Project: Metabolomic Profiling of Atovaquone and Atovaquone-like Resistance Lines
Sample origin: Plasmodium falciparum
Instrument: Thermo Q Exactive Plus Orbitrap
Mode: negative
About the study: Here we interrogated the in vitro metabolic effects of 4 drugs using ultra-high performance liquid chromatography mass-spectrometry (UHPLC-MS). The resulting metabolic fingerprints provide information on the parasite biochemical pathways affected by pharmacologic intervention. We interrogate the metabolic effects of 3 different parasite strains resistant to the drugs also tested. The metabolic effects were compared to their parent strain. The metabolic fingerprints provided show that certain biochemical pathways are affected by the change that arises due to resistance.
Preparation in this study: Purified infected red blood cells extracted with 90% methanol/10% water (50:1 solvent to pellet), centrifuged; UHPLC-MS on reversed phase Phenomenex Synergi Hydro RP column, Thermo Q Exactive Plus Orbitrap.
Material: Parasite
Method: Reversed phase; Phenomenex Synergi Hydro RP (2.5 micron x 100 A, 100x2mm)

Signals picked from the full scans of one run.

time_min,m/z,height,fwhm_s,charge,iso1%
13.72,187.025,8.7e4,8,-,-
13.72,151.020,7.0e4,14,-,-
13.72,210.992,6.9e4,5,-,-
13.72,133.014,6.3e4,10,-,-
13.72,205.108,4.8e4,26,-,-
13.73,278.110,1.4e5,12,-,-
13.73,183.114,7.4e4,17,-,-
13.73,181.992,6.1e4,7,-,-
13.73,229.002,5.2e4,7,-,-
13.73,282.948,5.0e4,13,-,-
13.73,199.061,4.8e4,25,-,-
13.73,155.035,4.7e4,11,-,-
13.74,154.966,3.3e5,5,-,-
13.74,165.019,2.7e5,7,1,12
13.74,224.129,6.0e4,5,-,-
13.76,302.234,7.7e4,15,-,-
13.77,200.986,1.5e5,7,-,-
13.78,163.040,2.1e5,8,-,-
13.78,229.072,5.9e4,26,-,-
13.78,223.059,5.8e4,18,-,-
13.78,144.075,5.6e4,10,-,-
13.78,182.046,5.3e4,11,-,-
13.78,265.106,4.7e4,20,-,-
13.79,300.254,8.7e4,12,-,-
13.79,217.089,5.2e4,23,-,-
13.81,199.098,2.6e5,4,-,-
13.83,290.197,2.6e5,16,1,18
13.83,237.161,7.2e4,6,-,-
13.83,183.066,6.7e4,23,-,-
13.83,280.126,4.9e4,9,-,-
13.83,245.101,4.7e4,6,-,-
13.84,211.098,1.9e5,8,-,-
13.84,257.101,1.4e5,8,-,-
13.84,281.122,9.9e4,7,-,-
13.84,201.094,7.0e4,6,-,-
13.86,138.056,1.9e5,7,-,-
13.86,175.061,1.5e5,9,-,-
13.86,243.085,5.7e4,11,-,-
13.86,162.129,5.0e4,7,-,-
13.87,215.093,1.4e5,18,-,-
13.87,201.125,8.9e4,11,-,-
13.88,145.103,8.1e4,8,-,-
13.89,145.073,7.0e4,5,-,-
13.90,115.076,1.5e5,8,-,-
13.90,190.093,1.3e5,9,-,-
13.90,152.039,1.0e5,7,-,-
13.90,268.192,8.9e4,20,-,-
13.90,144.839,5.5e4,7,-,-
13.91,304.213,3.4e5,9,-,-
13.91,145.069,1.6e5,5,-,-
13.91,346.224,1.6e5,8,-,-
13.91,323.148,1.6e5,6,1,18
13.91,145.105,1.5e5,4,-,-
13.91,390.250,1.3e5,9,1,26
13.91,215.093,1.3e5,4,-,-
13.91,254.103,1.1e5,7,-,-
13.91,265.036,1.1e5,7,-,-
13.91,376.271,1.1e5,8,-,-
13.91,199.095,1.0e5,10,-,-
13.91,382.258,8.7e4,12,-,-
13.91,241.075,8.5e4,11,-,-
13.91,244.124,5.2e4,9,-,-
13.92,341.158,7.5e4,7,-,-
13.93,303.076,2.8e5,11,1,14
13.93,319.176,1.1e5,8,-,-
13.93,207.105,1.0e5,9,-,-
13.93,389.150,5.9e4,8,-,-
13.93,318.229,5.4e4,19,-,-
13.93,296.223,5.0e4,9,-,-
13.93,378.250,4.9e4,9,-,-
13.94,233.101,2.4e5,10,-,-
13.94,250.115,2.1e5,11,-,-
13.94,299.167,1.5e5,6,-,-
13.94,271.116,1.4e5,9,-,-
13.94,235.097,7.9e4,8,-,-
13.94,329.083,7.5e4,9,-,-
13.94,203.046,7.2e4,8,-,-
13.94,331.108,6.8e4,10,-,-
13.94,375.287,6.5e4,9,-,-
13.94,305.216,6.1e4,9,-,-
13.94,295.078,6.0e4,13,-,-
13.94,209.100,5.2e4,8,-,-
13.95,188.098,2.8e5,11,-,-
13.95,309.093,2.8e5,11,1,17
13.95,255.121,2.6e5,11,-,-
13.95,245.120,2.0e5,11,-,-
13.95,232.105,1.6e5,11,-,-
13.95,199.109,1.2e5,15,-,-
13.95,321.192,9.1e4,11,-,-
13.95,345.203,8.8e4,8,-,-
13.95,395.166,8.0e4,6,-,-
13.95,385.080,7.6e4,10,-,-
13.95,199.061,7.5e4,3,-,-
13.95,171.083,7.2e4,8,-,-
13.95,337.125,5.6e4,11,-,-
13.96,230.064,5.8e4,8,-,-
13.96,225.038,5.5e4,7,-,-
14.01,501.428,1.6e5,9,1,27
14.02,199.061,1.5e5,9,-,-
14.02,197.082,9.7e4,11,-,-
